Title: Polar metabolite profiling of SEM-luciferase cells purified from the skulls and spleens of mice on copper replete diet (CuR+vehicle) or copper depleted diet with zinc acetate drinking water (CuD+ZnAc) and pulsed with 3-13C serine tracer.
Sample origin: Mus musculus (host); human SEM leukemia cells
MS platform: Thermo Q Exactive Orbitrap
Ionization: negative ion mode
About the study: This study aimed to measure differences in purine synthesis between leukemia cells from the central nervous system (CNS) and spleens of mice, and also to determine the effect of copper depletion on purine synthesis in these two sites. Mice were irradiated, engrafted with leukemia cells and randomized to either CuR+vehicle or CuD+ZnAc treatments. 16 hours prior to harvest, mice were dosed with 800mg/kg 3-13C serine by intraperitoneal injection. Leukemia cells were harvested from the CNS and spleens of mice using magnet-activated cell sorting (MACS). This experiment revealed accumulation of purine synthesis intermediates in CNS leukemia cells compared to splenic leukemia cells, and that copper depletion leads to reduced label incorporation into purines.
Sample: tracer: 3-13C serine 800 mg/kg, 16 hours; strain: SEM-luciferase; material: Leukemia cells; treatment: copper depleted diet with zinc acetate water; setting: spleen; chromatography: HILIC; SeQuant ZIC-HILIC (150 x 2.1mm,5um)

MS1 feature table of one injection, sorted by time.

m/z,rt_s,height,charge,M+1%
98.949,3,4.3e5,-,-
128.036,12,2.5e6,-,-
125.900,16,3.8e5,-,-
95.986,21,6.5e4,-,-
353.201,23,7.5e4,-,-
150.068,23,7.2e4,-,-
132.057,24,2.0e5,-,-
125.900,28,3.0e5,-,-
155.000,30,1.6e5,-,-
194.940,31,8.1e4,-,-
506.833,31,7.3e4,-,-
400.869,32,2.5e5,-,-
107.036,33,2.5e5,-,-
202.073,33,7.4e4,-,-
351.162,40,8.0e4,-,-
106.041,41,1.5e6,-,-
132.057,41,6.2e5,-,-
107.036,41,6.1e5,-,-
148.052,41,4.4e5,-,-
145.052,41,4.3e5,-,-
163.063,41,4.1e5,-,-
136.052,41,3.3e5,-,-
121.052,41,3.1e5,-,-
134.036,41,2.9e5,-,-
175.063,41,2.9e5,-,-
159.068,41,2.7e5,-,-
122.036,41,2.5e5,-,-
133.052,41,1.8e5,-,-
162.068,41,1.6e5,-,-
118.041,41,1.4e5,-,-
108.021,41,1.3e5,-,-
166.063,41,1.3e5,-,-
107.025,41,1.3e5,-,-
161.047,41,1.1e5,-,-
138.068,41,9.8e4,-,-
184.062,41,9.3e4,-,-
152.047,41,8.6e4,-,-
95.986,41,6.3e4,-,-
178.015,42,7.2e4,-,-
405.288,42,6.7e4,-,-
